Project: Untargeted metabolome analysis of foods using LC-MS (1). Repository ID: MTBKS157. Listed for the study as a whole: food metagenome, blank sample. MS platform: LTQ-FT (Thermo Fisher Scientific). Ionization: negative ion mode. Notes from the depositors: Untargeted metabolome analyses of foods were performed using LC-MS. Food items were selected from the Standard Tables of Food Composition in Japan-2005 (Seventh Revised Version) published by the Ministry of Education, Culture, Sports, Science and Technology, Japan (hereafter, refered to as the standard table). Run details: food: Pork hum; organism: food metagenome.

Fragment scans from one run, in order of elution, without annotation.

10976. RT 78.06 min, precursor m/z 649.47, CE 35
# m/z (Th) | Abundance
313.28 | 1.000
317.36 | 0.063
335.23 | 0.372

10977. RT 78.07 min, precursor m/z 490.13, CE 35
# m/z (Th) | Abundance
454.20 | 1.000

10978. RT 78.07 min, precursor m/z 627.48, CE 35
# m/z (Th) | Abundance
267.34 | 0.189
313.44 | 0.549
426.52 | 0.336
447.58 | 0.217
449.21 | 0.153
491.34 | 0.164
567.22 | 0.260
573.30 | 0.153
581.42 | 0.351
583.27 | 0.291
591.34 | 1.000
592.25 | 0.602
609.31 | 0.485
610.89 | 0.436

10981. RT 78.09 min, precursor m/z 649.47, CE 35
# m/z (Th) | Abundance
295.30 | 0.046
313.37 | 1.000
317.30 | 0.075
335.32 | 0.358

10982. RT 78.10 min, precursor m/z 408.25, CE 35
# m/z (Th) | Abundance
139.91 | 0.092
196.01 | 1.000
211.17 | 0.163
347.24 | 0.574
364.31 | 0.319
389.31 | 0.235
390.37 | 0.159

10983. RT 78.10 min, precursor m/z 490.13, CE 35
# m/z (Th) | Abundance
454.21 | 1.000

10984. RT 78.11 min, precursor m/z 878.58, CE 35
# m/z (Th) | Abundance
747.58 | 0.082
818.55 | 1.000

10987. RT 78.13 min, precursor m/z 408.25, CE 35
# m/z (Th) | Abundance
139.95 | 0.081
195.99 | 1.000
211.18 | 0.160
347.30 | 0.600
364.28 | 0.251
389.29 | 0.198
390.34 | 0.121

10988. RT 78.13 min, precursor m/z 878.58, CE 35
# m/z (Th) | Abundance
747.47 | 0.072
818.51 | 1.000

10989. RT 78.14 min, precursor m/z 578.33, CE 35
# m/z (Th) | Abundance
179.17 | 0.058
193.17 | 0.131
225.26 | 0.083
254.10 | 1.000
267.94 | 0.107
272.21 | 0.529
425.39 | 0.411
452.18 | 0.120
474.84 | 0.062
518.35 | 0.169
533.13 | 0.079
540.13 | 0.144
541.93 | 0.142
560.42 | 0.776

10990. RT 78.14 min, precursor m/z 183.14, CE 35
# m/z (Th) | Abundance
56.90 | 0.101
71.08 | 0.056
89.04 | 0.066
101.00 | 0.113
103.02 | 0.080
114.88 | 0.157
121.00 | 0.124
132.88 | 0.057
139.11 | 0.191
141.14 | 0.055
155.41 | 0.054
165.08 | 0.497
167.03 | 0.102
183.20 | 1.000

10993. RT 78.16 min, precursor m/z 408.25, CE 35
# m/z (Th) | Abundance
139.93 | 0.108
195.99 | 1.000
211.27 | 0.177
347.24 | 0.702
364.22 | 0.266
365.24 | 0.056
372.21 | 0.044
389.38 | 0.251
390.46 | 0.153

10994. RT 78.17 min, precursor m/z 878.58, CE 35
# m/z (Th) | Abundance
747.46 | 0.080
818.51 | 1.000

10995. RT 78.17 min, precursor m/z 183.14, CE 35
# m/z (Th) | Abundance
56.82 | 0.079
89.06 | 0.056
91.01 | 0.058
96.91 | 0.052
114.99 | 0.079
118.70 | 0.064
120.92 | 0.093
127.20 | 0.061
139.04 | 0.043
141.03 | 0.063
151.02 | 0.053
155.05 | 0.080
165.16 | 1.000
183.19 | 0.659

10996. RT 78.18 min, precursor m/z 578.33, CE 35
# m/z (Th) | Abundance
171.13 | 0.101
178.93 | 0.202
192.19 | 0.042
210.12 | 0.134
228.18 | 0.046
235.95 | 0.056
254.06 | 1.000
272.06 | 0.481
449.40 | 0.201
476.27 | 0.091
482.32 | 0.047
542.06 | 0.156
560.25 | 0.648
560.86 | 0.091

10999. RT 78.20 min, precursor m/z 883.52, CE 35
# m/z (Th) | Abundance
255.20 | 0.074
329.30 | 1.000
391.23 | 0.070
465.31 | 0.298
553.31 | 0.109
571.42 | 0.115
627.41 | 0.298
721.40 | 0.104

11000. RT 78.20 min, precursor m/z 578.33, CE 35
# m/z (Th) | Abundance
167.04 | 0.063
171.06 | 0.066
179.07 | 0.356
210.12 | 0.106
254.10 | 1.000
272.16 | 0.842
279.12 | 0.046
449.40 | 0.419
476.33 | 0.110
532.19 | 0.068
534.56 | 0.099
542.09 | 0.104
559.90 | 0.076
560.53 | 0.816

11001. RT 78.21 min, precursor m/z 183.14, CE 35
# m/z (Th) | Abundance
88.87 | 0.128
90.96 | 0.168
92.84 | 0.118
100.89 | 0.169
103.03 | 0.159
114.78 | 0.148
132.96 | 0.135
138.98 | 0.207
140.95 | 0.131
150.58 | 0.163
155.10 | 0.267
165.09 | 1.000
166.82 | 0.281
183.14 | 0.948

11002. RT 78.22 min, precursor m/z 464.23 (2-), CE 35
# m/z (Th) | Abundance
241.05 | 0.389
255.24 | 0.476
375.24 | 0.740
391.29 | 0.399
428.02 | 0.245
553.38 | 0.456
554.48 | 0.183
673.41 | 0.387
687.57 | 0.334
736.36 | 1.000
737.34 | 0.227
753.29 | 0.642
754.49 | 0.201
777.57 | 0.275

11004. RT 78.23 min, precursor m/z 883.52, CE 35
# m/z (Th) | Abundance
255.18 | 0.046
329.28 | 1.000
391.25 | 0.099
465.37 | 0.327
553.34 | 0.124
571.47 | 0.174
627.41 | 0.281
721.47 | 0.163

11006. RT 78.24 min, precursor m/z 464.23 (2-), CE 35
# m/z (Th) | Abundance
241.07 | 0.496
255.30 | 0.691
297.26 | 0.249
336.40 | 0.178
375.22 | 1.000
391.27 | 0.398
428.26 | 0.180
553.40 | 0.370
575.35 | 0.221
673.34 | 0.354
736.36 | 0.776
737.44 | 0.313
753.48 | 0.548
754.48 | 0.265

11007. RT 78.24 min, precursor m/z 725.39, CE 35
# m/z (Th) | Abundance
222.99 | 0.140
241.04 | 0.286
255.37 | 0.528
297.11 | 0.151
307.06 | 0.085
391.22 | 0.398
469.24 | 0.119
519.28 | 0.048
553.45 | 1.000
569.40 | 0.065
571.32 | 0.290
594.30 | 0.048
680.83 | 0.047
707.43 | 0.068

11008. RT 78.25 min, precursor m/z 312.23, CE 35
# m/z (Th) | Abundance
171.01 | 0.616
172.16 | 0.114
183.02 | 0.218
185.11 | 0.086
195.08 | 0.121
201.09 | 0.428
202.18 | 0.084
211.19 | 0.057
275.25 | 0.316
276.30 | 0.099
292.66 | 0.056
293.29 | 1.000
294.27 | 0.296
295.33 | 0.364

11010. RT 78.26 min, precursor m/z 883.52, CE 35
# m/z (Th) | Abundance
255.27 | 0.059
329.33 | 1.000
391.34 | 0.100
465.27 | 0.352
553.38 | 0.129
571.35 | 0.109
627.43 | 0.292
721.52 | 0.135

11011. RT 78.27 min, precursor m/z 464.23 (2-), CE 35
# m/z (Th) | Abundance
241.06 | 0.632
255.23 | 0.688
375.27 | 0.850
376.33 | 0.219
391.31 | 0.492
407.27 | 0.192
553.32 | 0.524
554.49 | 0.240
575.61 | 0.189
673.28 | 0.452
687.48 | 0.356
736.37 | 1.000
737.46 | 0.312
753.49 | 0.911

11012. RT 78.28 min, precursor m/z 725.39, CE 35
# m/z (Th) | Abundance
223.02 | 0.095
241.11 | 0.270
255.27 | 0.366
259.14 | 0.079
297.22 | 0.125
307.18 | 0.111
391.23 | 0.462
455.31 | 0.068
469.36 | 0.094
553.32 | 1.000
571.25 | 0.163
679.96 | 0.060
707.78 | 0.078

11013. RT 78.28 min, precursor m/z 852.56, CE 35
# m/z (Th) | Abundance
721.31 | 0.066
722.53 | 0.084
792.62 | 0.785
793.57 | 1.000
795.64 | 0.046

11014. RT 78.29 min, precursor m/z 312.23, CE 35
# m/z (Th) | Abundance
171.14 | 0.547
172.17 | 0.094
183.04 | 0.124
185.15 | 0.055
195.04 | 0.102
201.15 | 0.382
202.19 | 0.057
211.04 | 0.064
225.26 | 0.062
275.21 | 0.273
276.19 | 0.086
293.27 | 1.000
294.23 | 0.237
295.32 | 0.147

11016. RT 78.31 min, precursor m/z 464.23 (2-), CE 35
# m/z (Th) | Abundance
222.95 | 0.171
240.97 | 0.513
255.31 | 0.865
375.28 | 1.000
391.25 | 0.397
428.18 | 0.186
553.37 | 0.719
575.32 | 0.360
673.41 | 0.483
687.61 | 0.343
736.36 | 0.874
737.53 | 0.434
753.41 | 0.613
777.49 | 0.305

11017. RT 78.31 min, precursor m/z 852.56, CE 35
# m/z (Th) | Abundance
721.44 | 0.056
792.55 | 1.000
806.54 | 0.046
